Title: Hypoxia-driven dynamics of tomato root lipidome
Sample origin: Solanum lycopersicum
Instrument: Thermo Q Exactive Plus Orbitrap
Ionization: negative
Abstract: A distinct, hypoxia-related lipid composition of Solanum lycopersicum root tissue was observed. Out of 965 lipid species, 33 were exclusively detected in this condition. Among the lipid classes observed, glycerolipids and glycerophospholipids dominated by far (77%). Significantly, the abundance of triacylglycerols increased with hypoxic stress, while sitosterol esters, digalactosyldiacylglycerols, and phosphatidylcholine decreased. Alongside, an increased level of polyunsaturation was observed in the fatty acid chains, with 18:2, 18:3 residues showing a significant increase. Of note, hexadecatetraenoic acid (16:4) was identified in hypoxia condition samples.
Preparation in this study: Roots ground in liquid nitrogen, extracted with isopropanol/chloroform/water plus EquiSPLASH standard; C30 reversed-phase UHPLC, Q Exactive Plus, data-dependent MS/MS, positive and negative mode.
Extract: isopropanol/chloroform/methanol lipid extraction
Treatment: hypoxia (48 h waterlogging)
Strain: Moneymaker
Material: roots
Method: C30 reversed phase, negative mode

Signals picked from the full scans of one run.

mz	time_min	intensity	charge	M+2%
138.018	28.33	1.8e5	-	-
103.039	28.33	1.7e5	-	-
214.909	28.33	7.9e4	-	-
112.944	28.36	1.5e5	-	-
767.729	28.36	8.6e4	1	-
210.916	28.43	1.5e5	-	-
101.932	28.46	1.0e5	-	-
112.946	28.49	1.8e5	-	-
112.981	28.58	2.0e5	-	-
195.024	28.60	1.7e5	-	-
213.910	28.62	2.7e5	-	-
112.980	28.62	2.2e5	-	-
268.875	28.62	1.0e5	-	-
250.847	28.62	6.8e4	-	-
241.856	28.67	2.7e5	-	-
170.832	28.67	1.8e5	-	-
317.006	28.67	1.6e5	-	-
236.921	28.67	7.2e4	-	-
113.022	28.74	1.8e5	-	-
112.945	28.74	1.6e5	-	-
321.869	28.74	9.8e4	-	-
117.935	28.77	3.5e5	-	-
319.872	28.77	2.9e5	-	-
246.852	28.77	1.0e5	-	-
145.086	28.77	8.4e4	-	-
270.870	28.77	6.2e4	-	-
192.856	28.80	1.1e5	-	-
795.760	28.80	1.0e5	-	-
154.972	28.82	2.5e5	-	-
234.923	28.82	2.0e5	-	-
243.853	28.82	1.9e5	-	-
163.839	28.82	1.8e5	-	-
165.836	28.82	1.7e5	-	-
144.027	28.82	1.2e5	-	-
293.049	28.82	1.1e5	-	-
190.858	28.84	1.5e5	-	-
348.885	28.84	1.3e5	-	-
285.031	28.84	1.1e5	-	-
172.829	28.84	8.7e4	-	-
112.946	28.89	1.6e5	-	-
113.024	28.97	1.0e5	-	-
112.945	28.99	2.0e5	-	-
248.849	28.99	1.2e5	-	-
228.905	29.02	3.3e5	-	-
113.023	29.07	2.3e5	-	-
112.980	29.14	2.4e5	-	-
112.981	29.17	2.4e5	-	-
455.847	29.17	9.3e4	-	-
520.910	29.17	8.1e4	-	-
332.855	29.17	7.5e4	-	-
330.857	29.26	1.1e5	-	-
212.845	29.26	8.4e4	-	-
103.039	29.30	1.7e5	-	-
113.022	29.35	2.0e5	-	-
333.856	29.35	1.2e5	-	-
338.857	29.35	7.9e4	-	-
113.023	29.38	2.3e5	-	-
138.018	29.38	1.7e5	-	-
112.944	29.38	1.7e5	-	-
112.980	29.43	2.2e5	-	-
101.932	29.43	8.0e4	-	-
851.822	29.51	8.5e4	1	-
136.890	29.56	2.3e5	-	-
113.024	29.56	1.9e5	-	-
112.980	29.56	1.8e5	-	-
150.888	29.56	8.1e4	-	-
396.891	29.56	6.6e4	-	-
335.856	29.59	9.6e4	-	-
196.878	29.59	6.6e4	-	-
113.023	29.62	2.3e5	-	-
334.854	29.62	1.2e5	-	-
258.875	29.62	9.1e4	-	-
252.877	29.64	6.1e4	-	-
336.855	29.69	1.9e5	-	-
196.854	29.78	5.8e4	-	-
113.023	29.81	2.2e5	-	-
212.845	29.85	1.2e5	-	-
170.943	29.89	1.1e5	-	-
112.944	29.94	1.3e5	-	-
165.018	29.99	7.2e4	-	-
121.028	30.02	1.9e5	-	-
112.981	30.04	1.9e5	-	-
122.023	30.04	7.4e4	-	-
214.846	30.06	3.4e5	-	-
180.859	30.06	2.2e5	-	-
112.980	30.06	2.0e5	-	-
182.856	30.06	9.4e4	-	-
135.893	30.06	9.3e4	-	-
175.980	30.06	7.6e4	-	-
113.023	30.11	2.3e5	-	-
213.846	30.11	1.4e5	-	-
179.859	30.11	9.1e4	-	-
194.853	30.11	6.0e4	-	-
208.848	30.14	5.5e5	-	-
214.851	30.14	4.4e5	-	-
211.850	30.14	3.5e5	-	-
216.848	30.14	1.6e5	-	-
178.858	30.14	1.5e5	-	-
112.945	30.19	1.8e5	-	-
176.858	30.19	1.0e5	-	-
182.861	30.19	9.6e4	-	-
177.859	30.22	1.5e5	-	-
174.860	30.27	1.6e5	-	-
211.845	30.27	1.0e5	-	-
113.022	30.31	9.3e4	-	-
112.980	30.36	1.8e5	-	-
112.946	30.36	1.5e5	-	-
113.022	30.42	1.7e5	-	-
179.839	30.43	1.3e5	-	-
112.945	30.45	1.9e5	-	-
212.845	30.45	1.3e5	-	-
112.980	30.47	1.7e5	-	-
193.815	30.47	1.2e5	-	-
241.758	30.47	1.0e5	-	-
113.023	30.56	2.3e5	-	-
239.760	30.57	6.3e4	-	-
243.755	30.61	7.1e4	-	-
198.808	30.61	5.6e4	-	-
112.946	30.65	1.7e5	-	-
299.919	30.65	1.6e5	-	-
181.837	30.65	1.2e5	-	-
113.022	30.67	1.8e5	-	-
319.817	30.67	1.7e5	-	-
112.945	30.69	2.0e5	-	-
112.980	30.71	2.2e5	-	-
112.980	30.71	2.0e5	-	-
100.932	30.73	4.9e5	-	-
321.814	30.73	1.9e5	1	29
160.841	30.73	6.6e4	-	-
150.888	30.74	5.8e4	-	-
112.946	30.77	1.8e5	-	-
232.986	30.77	1.4e5	-	-
275.824	30.81	2.8e5	-	-
113.023	30.84	2.2e5	-	-
433.368	30.91	7.4e4	-	-
117.935	30.94	3.0e5	-	-
162.838	30.94	6.3e4	-	-
139.006	30.98	5.8e4	-	-
112.980	31.00	2.2e5	-	-
212.845	31.00	1.1e5	-	-
103.039	31.04	1.7e5	-	-
367.906	31.04	5.7e4	-	-
112.945	31.09	2.0e5	-	-
113.024	31.09	1.0e5	-	-
113.023	31.15	2.4e5	-	-
137.023	31.15	9.5e4	-	-
277.821	31.15	9.1e4	-	-
273.827	31.20	3.0e5	-	-
289.866	31.29	2.8e5	-	-
215.009	31.29	7.6e4	-	-
112.945	31.32	2.0e5	-	-
112.980	31.44	2.5e5	-	-
112.980	31.70	2.1e5	-	-
112.946	31.73	1.6e5	-	-
113.023	31.79	2.5e5	-	-
323.047	31.79	7.1e4	-	-
368.961	31.79	6.8e4	-	-
138.018	31.81	1.8e5	-	-
227.981	31.83	2.4e5	-	-
112.945	31.87	2.2e5	-	-
284.867	32.01	3.8e5	-	-
286.865	32.01	2.5e5	-	-
112.981	32.01	2.3e5	-	-
287.866	32.04	4.6e5	-	-
292.868	32.04	2.8e5	-	-
288.865	32.06	4.4e5	-	-
194.081	32.08	1.8e5	-	-
112.980	32.12	2.6e5	-	-
113.022	32.12	2.5e5	-	-
103.039	32.22	1.8e5	-	-
112.980	32.25	2.3e5	-	-
212.845	32.25	8.1e4	-	-
255.876	32.25	7.2e4	-	-
150.888	32.34	6.3e4	-	-
112.980	32.38	2.3e5	-	-
117.935	32.39	3.3e5	-	-
112.946	32.42	2.1e5	-	-
113.022	32.45	9.0e4	-	-
113.024	32.60	2.0e5	-	-
112.946	32.60	1.8e5	-	-
113.023	32.63	2.6e5	-	-
300.067	32.67	1.1e5	-	-
113.023	32.84	2.4e5	-	-
113.024	32.87	1.7e5	-	-
256.875	32.98	6.3e4	-	-
112.980	33.00	2.1e5	-	-
117.935	33.02	3.2e5	-	-
112.945	33.04	2.2e5	-	-
112.981	33.06	2.1e5	-	-
117.935	33.10	3.2e5	-	-
113.022	33.11	1.6e5	-	-
103.039	33.16	1.7e5	-	-
113.023	33.25	2.7e5	-	-
112.980	33.30	2.3e5	-	-
112.945	33.39	2.3e5	-	-
103.039	33.39	1.5e5	-	-
150.888	33.42	6.8e4	-	-
112.980	33.58	2.7e5	-	-
113.023	33.66	2.6e5	-	-
101.932	33.66	9.5e4	-	-
117.935	33.71	3.4e5	-	-
112.980	33.71	2.6e5	-	-
103.039	33.71	1.8e5	-	-
119.106	33.71	1.0e5	-	-
113.022	33.79	2.4e5	-	-
112.945	33.86	2.2e5	-	-
112.980	33.88	2.3e5	-	-
117.935	33.95	3.3e5	-	-
113.023	33.97	2.4e5	-	-
103.039	33.97	1.6e5	-	-
103.039	34.09	1.7e5	-	-
112.980	34.18	2.6e5	-	-
112.946	34.18	2.2e5	-	-
113.024	34.18	1.9e5	-	-
113.023	34.28	2.7e5	-	-
117.935	34.30	3.4e5	-	-
112.945	34.30	2.3e5	-	-
112.980	34.37	2.4e5	-	-
150.888	34.38	7.0e4	-	-
113.023	34.40	2.2e5	-	-
112.944	34.44	1.9e5	-	-
117.935	34.53	3.2e5	-	-
112.980	34.53	2.6e5	-	-
112.945	34.53	2.4e5	-	-
113.023	34.58	2.7e5	-	-
112.980	34.72	2.2e5	-	-
162.018	34.74	1.0e5	-	-
112.945	34.81	2.3e5	-	-
112.980	34.88	2.2e5	-	-
158.892	34.88	6.2e4	-	-
158.990	34.90	1.1e5	-	-
188.887	34.90	1.0e5	-	-
113.023	34.93	2.5e5	-	-
112.980	34.95	2.5e5	-	-
103.039	34.95	1.8e5	-	-
113.024	34.97	1.4e5	-	-
112.987	35.12	2.0e5	-	-
117.935	35.15	3.1e5	-	-
113.023	35.20	2.6e5	-	-
112.944	35.20	1.9e5	-	-
113.024	35.26	1.7e5	-	-
112.945	35.33	2.1e5	-	-
117.935	35.37	3.4e5	-	-
103.039	35.37	1.6e5	-	-
112.980	35.44	2.4e5	-	-
113.023	35.46	2.6e5	-	-
112.946	35.49	2.3e5	-	-
112.980	35.51	2.2e5	-	-
103.039	35.51	1.6e5	-	-
100.945	35.52	1.4e5	-	-
158.892	35.52	6.6e4	-	-
114.988	35.54	1.8e5	-	-
113.023	35.60	2.6e5	-	-
112.980	35.65	2.2e5	-	-
116.920	35.71	2.7e5	-	-
113.022	35.71	2.5e5	-	-
112.988	35.72	2.5e5	-	-
112.945	35.74	2.4e5	-	-
156.894	35.74	9.8e4	-	-
112.997	35.74	5.9e4	-	-
113.023	35.79	2.7e5	-	-
112.980	35.80	2.4e5	-	-
112.989	35.80	1.2e5	-	-
112.946	35.83	2.0e5	-	-
117.935	35.86	3.2e5	-	-
116.920	35.86	3.0e5	-	-
116.919	35.99	3.6e5	-	-
117.935	35.99	3.2e5	-	-
150.888	35.99	6.1e4	-	-
113.023	36.02	2.6e5	-	-
112.980	36.02	2.3e5	-	-
112.981	36.02	2.2e5	-	-
113.023	36.09	2.2e5	-	-
112.946	36.09	1.8e5	-	-
117.935	36.14	3.2e5	-	-
112.945	36.14	2.2e5	-	-
113.023	36.26	2.6e5	-	-
117.927	36.28	3.2e5	-	-
112.980	36.29	2.3e5	-	-
112.980	36.40	2.1e5	-	-
158.990	36.40	9.8e4	-	-
103.039	36.42	1.7e5	-	-
112.945	36.44	2.2e5	-	-
113.023	36.53	2.5e5	-	-
158.892	36.56	6.2e4	-	-
112.981	36.58	2.2e5	-	-
112.980	36.64	2.5e5	-	-
112.946	36.67	2.1e5	-	-
112.980	36.75	2.4e5	-	-
113.023	36.76	2.5e5	-	-
150.888	36.76	6.4e4	-	-
117.935	36.79	3.3e5	-	-
112.945	36.91	2.3e5	-	-
114.988	36.95	1.6e5	-	-
112.945	37.00	2.3e5	-	-
112.981	37.00	2.2e5	-	-
112.946	37.11	2.1e5	-	-
113.024	37.11	1.8e5	-	-
113.023	37.18	2.6e5	-	-
112.981	37.23	2.0e5	-	-
112.945	37.29	2.2e5	-	-
158.892	37.33	6.5e4	-	-
112.980	37.36	2.4e5	-	-
112.946	37.39	2.4e5	-	-
520.910	37.43	1.9e5	-	-
112.987	37.48	2.0e5	-	-
112.980	37.50	2.2e5	-	-
117.927	37.52	3.4e5	-	-
112.944	37.55	1.8e5	-	-
113.023	37.57	2.6e5	-	-
112.980	37.57	2.3e5	-	-
112.981	37.65	2.3e5	-	-
117.935	37.67	3.4e5	-	-
112.980	37.67	2.4e5	-	-
113.023	37.70	2.5e5	-	-
348.885	37.70	6.4e4	-	-
158.892	37.76	6.3e4	-	-
112.980	37.85	2.4e5	-	-
112.945	37.88	2.2e5	-	-
113.024	37.91	1.1e5	-	-
384.935	37.96	5.6e5	-	-
103.039	37.96	1.9e5	-	-
113.023	38.01	2.6e5	-	-
112.991	38.04	6.4e4	-	-
113.023	38.19	2.5e5	-	-
112.944	38.21	1.4e5	-	-
114.988	38.25	1.8e5	-	-
112.980	38.29	2.6e5	-	-
112.946	38.29	2.4e5	-	-
231.931	38.36	5.6e5	-	-
221.878	38.36	4.0e5	-	-
162.892	38.36	2.9e5	-	-
235.926	38.36	1.7e5	-	-
156.894	38.36	1.7e5	-	-
202.939	38.36	1.5e5	-	-
161.893	38.36	1.1e5	-	-
200.939	38.36	9.9e4	-	-
186.887	38.36	9.9e4	-	-
203.940	38.36	9.2e4	-	-
158.892	38.36	9.0e4	-	-
137.034	38.36	6.8e4	-	-
225.061	38.36	6.1e4	-	-
233.930	38.39	5.6e5	-	-
234.929	38.39	5.3e5	-	-
230.931	38.39	4.7e5	-	-
218.877	38.39	3.8e5	-	-
238.932	38.39	3.5e5	-	-
113.925	38.39	3.5e5	-	-
232.929	38.39	3.3e5	-	-
235.931	38.39	3.0e5	-	-
128.958	38.39	2.8e5	-	-
100.924	38.39	2.4e5	-	-
204.940	38.39	2.3e5	-	-
160.892	38.39	1.9e5	-	-
188.887	38.39	1.8e5	-	-
198.941	38.39	1.8e5	-	-
159.893	38.39	1.6e5	-	-
184.889	38.39	1.6e5	-	-
201.940	38.39	1.5e5	-	-
452.923	38.39	1.2e5	-	-
192.890	38.39	1.1e5	-	-
164.894	38.39	9.8e4	-	-
206.942	38.39	9.5e4	-	-
249.978	38.39	9.4e4	-	-
157.049	38.39	7.1e4	-	-
316.948	38.41	4.8e5	-	-
328.904	38.41	1.4e5	-	-
113.022	38.41	1.3e5	-	-
264.934	38.41	1.0e5	-	-
127.036	38.41	9.6e4	-	-
332.922	38.41	7.6e4	-	-
157.011	38.41	7.4e4	-	-
397.889	38.41	5.7e4	-	-
117.918	38.44	4.3e5	-	-
261.914	38.44	3.8e5	-	-
260.916	38.44	3.2e5	-	-
130.928	38.44	2.6e5	-	-
176.912	38.44	1.8e5	-	-
226.962	38.44	1.8e5	-	-
125.927	38.44	1.7e5	-	-
262.912	38.44	1.6e5	-	-
134.920	38.44	1.4e5	-	-
329.901	38.44	1.2e5	-	-
343.995	38.44	1.1e5	-	-
116.924	38.44	1.1e5	-	-
235.085	38.44	9.3e4	-	-
115.915	38.44	9.1e4	-	-
144.927	38.44	7.2e4	-	-
116.923	38.44	6.9e4	-	-
115.940	38.44	6.8e4	-	-
131.914	38.46	4.1e5	-	-
118.925	38.46	3.5e5	-	-
117.924	38.46	1.3e5	-	-
280.898	38.46	1.2e5	-	-
118.931	38.46	1.2e5	-	-
116.886	38.46	9.1e4	-	-
115.879	38.46	8.9e4	-	-
116.931	38.46	7.9e4	-	-
328.810	38.46	6.9e4	-	-
158.923	38.46	6.1e4	-	-
